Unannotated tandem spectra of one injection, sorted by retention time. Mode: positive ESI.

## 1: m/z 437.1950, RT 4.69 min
68.8884	142
121.0829	88
133.0929	112
156.0649	134
156.9809	150
189.0819	110
200.9245	120
220.8785	120
242.9507	74
244.9177	101
266.2881	142
285.1422	175
319.0093	181
323.9355	153
335.3752	55
339.3657	99
349.0399	82
349.0734	115
352.8677	142
357.1974	107
357.9649	118
360.9789	104
365.0348	96
367.0560	164
367.8035	82
369.1287	74
378.9247	82
391.4506	85
397.0482	112
419.0049	99
423.2305	115
430.1594	90
432.2540	52
435.2622	129
435.4075	52
437.1908	999

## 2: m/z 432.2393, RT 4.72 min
107.9617	253
108.0031	193
108.0900	173
119.0790	393
135.0742	999
136.0587	300
143.1006	206
158.9539	240
191.1449	213
192.1667	280
213.9641	53
220.9317	300
247.0489	393
249.1391	280
272.9129	226
289.9530	386
302.8657	180
308.0851	153
320.0015	300
340.1431	206
373.1954	280
384.8655	380
387.0895	300
430.3368	233

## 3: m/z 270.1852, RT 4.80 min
123.0262	183
130.0555	111
136.9888	72
139.1513	281
157.0908	248
158.0537	346
159.0626	999
172.0659	281
176.9291	366
184.0683	346
185.0719	274
194.9294	320
211.0987	320
220.1018	268
220.9527	235
227.1019	340
250.9768	281
262.8291	313

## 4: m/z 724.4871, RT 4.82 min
158.9564	247
159.0994	162
261.1221	281
288.9207	157
310.1384	176
314.3007	190
324.2830	214
325.2080	290
335.8053	52
365.1983	143
381.0695	185
432.2581	71
432.6595	62
437.1945	999
437.9727	100
438.1884	495
438.2392	281
438.5225	62
439.0351	43
439.2003	214
439.5063	86
439.8567	128
440.2448	95
453.1155	162
475.8824	190
501.2453	114
507.1914	152
507.2810	205
528.0344	71
535.2594	214
596.7353	205

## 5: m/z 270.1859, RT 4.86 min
63.9801	202
130.0575	292
130.9212	67
135.0741	303
137.1399	264
143.0648	326
153.0250	140
159.0611	999
160.0695	270
172.9630	337
173.0782	202
184.0713	180
185.0680	140
186.0828	399
196.0695	241
197.8985	157
198.0917	241
206.9791	196
207.9793	213
210.0878	241
218.8781	270
234.9607	281
250.9700	253

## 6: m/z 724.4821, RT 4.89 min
184.0731	198
260.8933	103
260.9158	136
296.2504	140
297.2545	169
319.2290	147
327.0649	140
340.2636	154
371.1949	151
396.8651	151
397.8685	217
402.8805	231
437.1906	999
438.2042	338
439.2010	132
439.2677	147
441.9446	129
453.1764	151
455.1539	132
456.8491	103
457.1765	154
478.8634	118
509.1772	158
519.8408	125
522.7344	140
537.4977	103
551.5177	224
564.9850	176
568.8884	187
584.7999	187
587.1356	129
589.8528	180
604.8242	136
634.0565	136
680.7029	125
684.8306	143

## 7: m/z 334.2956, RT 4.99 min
118.1540	280
164.9136	256
204.9292	335
206.1500	256
206.9249	317
226.9637	244
228.2304	292
241.1802	189
242.2466	999
243.2474	439
244.2519	274
245.0174	201
250.1514	250
266.2654	110
268.9473	286
270.2703	286
270.2932	353
283.0129	165
286.2700	646
287.1885	256
287.2818	299
289.8820	329
316.2861	341
317.2918	268
331.2165	219
332.2166	262
332.3109	250
334.2919	579

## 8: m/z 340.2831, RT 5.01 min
100.9831	107
112.0706	89
123.1120	98
141.1578	135
159.1068	104
183.0624	111
183.1701	96
205.0515	91
215.1763	85
229.0544	85
240.2283	350
242.9288	118
244.1646	72
253.2567	111
321.0733	33
321.2088	100
325.6635	65
340.2791	999

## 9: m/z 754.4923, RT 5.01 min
226.9515	33
340.2803	999
341.2824	115
342.2857	41
437.1910	193
438.1934	60
453.8395	33
673.7349	33

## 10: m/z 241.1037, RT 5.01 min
64.0373	79
139.0032	301
146.0645	338
158.0545	264
159.0643	999
172.0701	455
173.1305	206
177.0372	259
186.0770	222
200.9554	275
230.9342	185

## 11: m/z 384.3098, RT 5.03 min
79.9110	55
97.9846	32
136.0771	42
169.0991	42
175.0494	16
180.8777	46
215.1120	46
251.1684	47
256.9144	43
266.9407	23
269.2014	41
269.2537	15
270.0966	30
285.2494	42
296.0691	22
299.0618	53
320.3535	9
327.8752	57
340.2712	93
342.2890	29
367.2233	31
384.3053	999

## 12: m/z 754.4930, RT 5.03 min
134.9954	62
153.0643	67
158.9562	49
164.7984	84
184.0678	67
189.0817	52
194.9983	46
195.8494	66
199.8990	57
226.0771	49
269.9527	38
311.2707	74
336.2389	42
336.6658	60
340.2806	999
341.2811	409
341.3694	62
342.2870	193
342.3810	50
345.0958	41
387.3318	69
405.2162	73
437.1909	414
438.1913	136
439.1953	46
440.1900	73
466.8972	88
542.7460	42
542.8758	48
558.9109	59
580.5309	102
604.2375	55
627.7754	60
631.7496	67
640.7122	43
713.3672	50

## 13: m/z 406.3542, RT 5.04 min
100.1331	82
132.0938	171
146.1077	227
147.1123	37
147.1534	205
151.8213	164
164.9542	261
191.1529	86
212.1922	186
224.1576	78
238.2535	138
250.9352	142
256.2578	138
258.9978	48
262.9928	89
275.1522	198
277.0795	209
293.2959	119
299.1306	246
300.0535	149
300.2855	999
301.0054	149
301.2901	171
317.9083	164
344.2094	138
344.3117	470
345.3162	190
345.7688	82
347.1130	183
355.8559	153
390.2662	142
406.3557	604

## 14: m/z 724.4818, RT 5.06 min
106.9448	57
191.1253	59
301.9277	43
310.2570	132
311.2685	54
311.7130	75
329.2419	54
355.8183	52
365.2471	87
396.3145	68
414.8809	51
428.4810	69
436.3040	43
437.1910	999
438.1946	360
439.1553	41
439.1997	103
440.4320	46
440.9248	72
442.1539	66
453.1656	63
456.2116	73
464.8959	50
468.8120	72
502.0511	46
504.8098	69
551.5023	58
551.5319	68
552.4902	61
594.7725	50
607.4498	52
612.8113	46
646.8705	66
653.9181	43
667.1766	52
708.4549	58

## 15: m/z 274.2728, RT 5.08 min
55.9492	216
100.0695	179
106.0781	200
121.0258	90
121.0915	196
128.9796	147
135.0347	277
146.0524	241
159.0643	506
160.0592	224
169.9643	147
172.0717	232
173.0726	220
173.9061	114
174.0872	179
182.0059	163
184.0732	147
186.0842	179
187.0871	155
204.8861	151
212.2354	179
213.2339	192
225.8078	61
228.2240	396
230.2301	69
254.2412	367
254.2838	106
255.0966	122
255.2465	228
256.2578	188
256.8792	179
259.1450	285
269.1099	204
272.1669	220
272.1946	999

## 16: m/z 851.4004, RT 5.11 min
226.9424	166
304.8873	132
315.0909	137
359.8528	166
413.7066	145
435.1786	47
436.9568	145
437.1933	999
438.1984	397
439.1930	196
443.2801	55
455.1924	196
473.1515	141
516.4085	252
517.3086	149
563.8368	149
576.8792	111
686.6233	111
700.2183	213
700.7079	115
719.0109	98
733.4600	171
747.3782	213
759.8085	213
760.7466	132
767.8528	230
787.7441	132
788.1015	162
803.2311	145
806.7421	154
808.0140	154
808.0762	179

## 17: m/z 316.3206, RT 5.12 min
102.0838	304
106.0774	432
107.0766	385
122.0260	358
124.0786	358
165.8447	283
184.0004	297
198.1392	446
216.0410	203
229.1206	412
242.0365	236
256.2553	398
257.1090	351
257.2557	290
258.9082	135
270.2808	257
282.2767	297
298.2985	250
314.2051	358
316.3166	999

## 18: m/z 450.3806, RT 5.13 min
65.9898	175
237.9250	150
252.0837	192
258.2363	75
269.2635	110
293.3504	161
296.8639	99
299.1616	171
300.2879	168
301.1332	185
307.1635	106
314.8473	106
318.9272	215
337.0183	161
337.1260	168
338.0252	161
342.3479	113
343.1877	144
357.9796	92
384.8963	178
386.9561	154
393.0799	387
394.0891	113
394.1867	157
395.1986	79
404.8079	185
419.1429	168
428.4276	192
441.9910	185
447.7525	82
450.3779	999

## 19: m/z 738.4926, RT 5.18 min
120.9820	140
128.9479	112
184.0677	122
189.0843	189
226.9453	164
310.2709	112
339.2771	147
354.1089	164
387.9975	108
437.1886	999
438.1982	192
440.6740	77
442.0450	115
453.1641	280
455.3025	98
493.1880	119
496.8975	192
528.8016	157
530.8257	203
537.1379	154
565.3633	101
565.5154	548
566.5134	122
567.7263	199
570.7690	115
578.7104	122
586.9958	136
601.5065	136
602.8344	217
603.5478	133
623.1377	129
625.0711	129
640.8074	84
649.7425	129
670.3302	136
697.7245	119

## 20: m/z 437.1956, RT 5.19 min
159.0190	92
164.9134	43
173.0729	64
177.0028	45
181.8799	38
184.0544	45
201.1556	50
208.1112	53
226.9515	29
234.0892	62
240.1521	53
249.9088	52
259.0907	107
274.1729	67
286.7871	65
287.9338	60
291.0990	68
300.9157	43
303.1125	63
304.1166	29
305.1966	52
322.8904	49
350.1109	38
364.1341	50
364.8330	54
377.1527	24
380.8322	62
389.0567	49
403.7718	40
415.1769	45
416.8407	52
428.1682	58
431.7408	53
433.9097	53
434.3698	52
437.1901	999

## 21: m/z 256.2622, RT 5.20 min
72.0078	94
88.0705	859
95.0778	765
98.9639	640
103.0712	734
118.9728	905
129.0339	718
135.0717	640
159.0599	656
161.1410	890
163.0281	718
172.0666	687
185.0788	593
186.0898	999
193.0639	827
256.2642	921

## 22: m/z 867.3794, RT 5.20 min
158.9612	267
177.8853	116
187.0763	228
226.9515	142
257.0707	190
268.9534	172
367.1548	159
380.2035	116
430.9020	172
437.1830	396
438.2054	155
448.0936	116
453.1642	999
453.2082	258
454.1683	207
454.2210	215
455.1494	138
455.1640	190
456.1778	177
463.2161	172
466.7899	254
468.1577	164
492.8748	276
523.9865	194
554.8264	245
574.9886	121
602.9473	138
635.1998	254
639.2326	267
673.0533	181
715.8350	138
744.6505	211
773.9514	112
777.9527	151
840.7441	112
845.8398	172

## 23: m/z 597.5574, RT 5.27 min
105.0989	101
109.0683	103
166.1239	76
203.1356	88
236.7295	115
255.0107	74
294.9266	82
298.2055	95
300.9086	64
306.0206	68
306.1668	105
309.1610	97
309.2030	95
310.2693	999
310.9126	103
311.2705	826
311.7797	49
312.2801	175
313.2534	84
314.2436	74
320.0792	70
327.9326	99
344.8960	76
347.3427	127
361.0953	101
426.2064	53
430.8521	97
437.1853	86
473.1425	82
503.1481	82
503.2998	72
507.2845	64
519.8272	121
566.0021	78
584.9346	64
595.3401	103

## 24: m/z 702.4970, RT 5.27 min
107.9595	188
127.9130	223
151.0671	228
184.0640	535
195.1732	140
226.9487	197
235.8548	153
287.2688	228
288.2862	999
288.3238	259
289.2924	438
290.2880	127
290.7593	145
290.9086	123
291.2854	202
310.2677	482
311.2696	153
311.3056	241
344.2350	202
410.4471	158
413.2577	215
415.2657	206
437.1905	513
439.1593	145
470.8689	162
480.8857	136
487.3292	210
508.8137	153
530.5324	197
564.5264	175
569.3820	123
573.1290	127
604.7507	166
619.9792	123
640.4750	149
651.8793	136

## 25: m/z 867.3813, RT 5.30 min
226.9453	285
267.0512	230
353.2671	266
358.1150	375
369.2466	248
393.3022	97
437.2046	297
438.2135	230
442.9994	297
450.5393	170
450.6575	115
453.1659	999
453.7884	157
453.9217	206
454.0639	121
454.1063	345
454.1640	279
455.1747	333
455.3196	121
455.8037	133
524.8701	279
574.3444	315
586.7454	151
599.1279	164
602.0142	200
642.8843	206
654.7679	224
704.0928	206
709.0586	200
718.7706	248
741.8513	279
759.6766	139
768.7680	188
771.0976	151
780.6793	212
833.1059	164

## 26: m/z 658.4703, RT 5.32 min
125.0802	350
197.9657	311
226.9456	370
241.1074	383
244.2602	999
245.2637	175
259.1517	350
274.9148	266
310.1732	311
320.9736	182
333.1526	260
334.8979	182
373.6604	435
380.8751	240
384.1085	234
389.0255	285
399.2195	201
435.9886	292
437.1842	298
438.1807	272
439.1974	260
441.2930	253
451.0931	240
492.8486	240
517.2999	311
524.7840	272
526.7776	201
545.7168	272
546.8421	208
552.0839	285
560.8649	214
588.7477	344
601.9856	305
621.1685	344
640.2494	188
644.2830	214

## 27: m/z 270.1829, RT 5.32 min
55.9061	200
98.9699	137
110.0535	173
135.0695	156
146.0525	213
154.0161	280
156.1767	146
158.0571	176
158.8434	220
158.9513	120
159.0614	999
160.0695	316
168.0770	203
171.8267	120
172.0714	553
173.0789	200
177.0452	133
183.0613	180
184.0717	193
185.0796	256
186.0860	539
187.0791	183
196.0707	186
197.0738	166
210.0872	403
211.0890	170
216.9368	140
224.0982	193
228.1491	176
246.0741	140
255.0587	133
266.2912	156
266.9507	156
267.0255	127
268.1702	163
270.1833	539

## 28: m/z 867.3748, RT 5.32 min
184.0707	157
250.1009	86
341.2961	101
366.0540	83
375.7478	73
381.1314	142
395.0762	89
413.8324	104
437.1923	248
438.1848	124
453.1645	999
453.2191	106
454.1665	212
455.0697	104
455.1699	248
456.1866	78
507.0119	119
585.3348	114
601.3024	137
614.8279	91
626.8141	86
645.7180	78
650.2303	78
663.9181	96
731.0593	101
735.7306	111
747.2916	116
754.5754	66
755.6907	109
771.9108	91
771.9605	106
772.1982	137
774.8708	116
786.6952	106
810.6918	94
851.6130	73

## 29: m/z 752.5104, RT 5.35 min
90.9695	137
107.9555	100
200.9442	87
251.9008	129
287.1412	97
337.1044	95
338.3048	103
339.3070	84
340.2862	111
341.1272	121
349.7129	142
356.9079	87
362.8637	137
419.2379	119
437.1902	999
438.1957	337
440.2072	105
440.3324	69
444.6891	66
445.7344	55
451.2116	100
481.1919	105
498.1365	155
554.7800	82
561.7889	58
564.7968	174
565.5203	195
569.1171	74
571.0220	121
574.8507	121
580.5267	100
583.9400	171
590.7433	97
627.0983	92
635.8574	84
725.7759	179

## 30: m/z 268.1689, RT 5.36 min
66.9241	147
100.0755	435
115.0132	220
125.9451	356
154.0580	305
155.0746	248
158.1896	254
159.0610	587
160.0393	293
160.8937	215
172.0719	356
173.0730	56
177.0399	152
183.0667	711
184.0706	564
185.0729	485
185.1438	68
193.1000	226
194.0882	237
196.0716	739
197.0710	192
198.0872	683
210.0874	999
211.0951	260
212.0951	237
221.8433	327
224.1101	271
236.9503	277
268.1678	621

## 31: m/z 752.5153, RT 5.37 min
226.9519	89
251.1213	133
263.3030	95
273.1396	89
290.0749	137
295.1867	74
298.2540	46
302.9867	53
324.2219	76
334.2356	118
338.3144	89
382.2780	53
398.7585	61
436.3501	108
436.9238	63
437.1902	999
437.2649	53
437.9100	53
438.1958	160
439.0473	55
439.1957	166
440.4241	51
453.0263	53
453.1524	86
464.9135	67
549.9450	68
567.5328	143
579.5251	84
606.8523	78
613.3389	57
636.7655	68
641.0702	105
643.7276	91
646.8003	65
681.8151	53
717.3105	48

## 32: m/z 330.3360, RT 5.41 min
98.9799	124
106.0805	156
119.0424	28
123.1099	128
149.0494	160
149.9592	201
163.0511	165
214.9139	169
219.1403	140
221.1299	201
225.0853	152
244.7278	152
251.1435	193
279.8820	173
311.3413	104
312.3212	365
312.9090	108
313.3210	169
313.8388	52
330.3317	999

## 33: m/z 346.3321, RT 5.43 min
98.0930	147
102.0838	124
118.0610	137
119.0597	163
132.0963	150
135.0880	76
137.1283	97
142.0647	110
146.1127	32
153.1482	166
153.1974	45
198.0974	34
200.1440	168
205.1029	129
232.1544	134
241.2233	82
251.9607	47
254.7697	155
257.0198	87
265.1724	100
265.8921	129
284.2357	150
284.2897	999
285.2904	131
286.2990	158
287.2760	68
289.3164	103
295.0877	129
296.3296	58
298.3081	279
299.3064	129
301.9419	113
327.1338	126
328.3300	160
329.3361	179
346.3310	562

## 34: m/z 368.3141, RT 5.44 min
101.1052	495
109.0934	514
119.0771	349
122.0987	378
127.0371	446
161.1260	999
162.9393	427
163.1629	233
183.0356	466
262.0036	407

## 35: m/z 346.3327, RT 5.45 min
59.0664	68
98.9758	48
100.0098	55
102.0829	49
131.0760	44
132.0893	34
146.1126	35
150.1056	67
160.9189	40
200.1383	31
203.7573	45
207.1652	44
211.1619	34
229.2141	30
240.2724	45
241.0595	56
243.9595	58
246.0303	44
251.1087	40
255.0873	49
264.1708	65
265.1755	43
284.2887	999
285.2948	132
285.3278	51
286.1777	43
299.1411	38
299.3063	44
302.2996	58
328.3192	84
329.3071	46
330.3260	38
332.2235	44
344.3351	43
346.3308	279

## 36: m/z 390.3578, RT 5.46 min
132.0916	351
134.9955	648
146.1198	714
149.0153	395
156.9708	516
174.1189	582
177.0081	329
190.9110	626
215.1062	604
224.9090	362
228.2272	702
244.2610	55
280.1548	362
284.2939	758
286.3089	516
296.9737	351
298.2986	340
302.9936	549
326.2274	373
328.3182	999
328.3546	549
329.3214	560
332.1269	505
370.8735	538
371.2261	274
390.3527	450

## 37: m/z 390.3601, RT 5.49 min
72.0364	53
125.1245	224
129.8577	167
146.1073	163
149.0175	294
166.9558	196
222.9349	204
225.0460	159
234.0434	61
235.9373	196
259.2314	155
281.1310	139
283.8597	126
284.2917	204
285.2879	208
318.6854	69
321.9363	192
322.6685	61
326.3492	163
328.3172	999
329.0179	98
329.3211	151
332.1288	143
354.8655	73
372.3488	302
373.7945	102
374.3909	41
387.1201	188

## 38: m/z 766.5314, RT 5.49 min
96.0346	174
119.9382	166
134.9930	129
198.7781	227
288.9167	170
332.7745	129
333.1920	197
352.3134	144
353.3237	170
354.3563	257
361.2730	144
398.2495	114
423.1314	170
437.1911	999
438.1893	538
439.9893	98
453.1606	125
454.1654	132
458.5388	140
465.2904	91
496.9995	132
508.3605	159
520.2809	117
524.2547	110
550.9151	121
564.8383	197
565.8033	114
593.5550	151
612.7617	87
627.2067	182
629.5208	216
650.1584	114
662.9947	87
670.7578	132
686.7739	159
696.0806	174

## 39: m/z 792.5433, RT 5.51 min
131.0667	254
187.0951	290
268.1543	62
313.0174	174
314.9069	103
353.0875	138
378.3355	165
386.9752	152
400.1217	129
406.8676	250
420.8590	214
437.1952	999
438.1975	223
439.1258	98
461.2565	98
497.6783	112
586.9957	129
592.4310	49
603.5477	210
607.3464	147
607.5426	138
626.8231	120
627.3511	232
660.9573	94
712.2298	210
728.5535	152
729.1121	143
763.8329	134
790.2749	31

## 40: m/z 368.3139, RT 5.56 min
119.0815	201
131.0830	232
135.0719	174
141.8325	178
147.1102	159
181.0306	163
184.2004	228
194.1078	213
196.2007	170
197.0963	190
215.0656	163
223.1375	85
241.9440	236
256.2615	143
268.2463	190
270.2017	213
272.9032	112
285.0001	105
296.2374	174
304.1448	166
366.2295	155
368.3098	999

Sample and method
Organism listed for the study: Bacteria
Mass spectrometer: maXis
Sample: material: bacterial culture; medium: artificial sputum medium; health: cystic fibrosis; method: maXis LC-MS/MS
Data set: CF sputum bacterial isolates
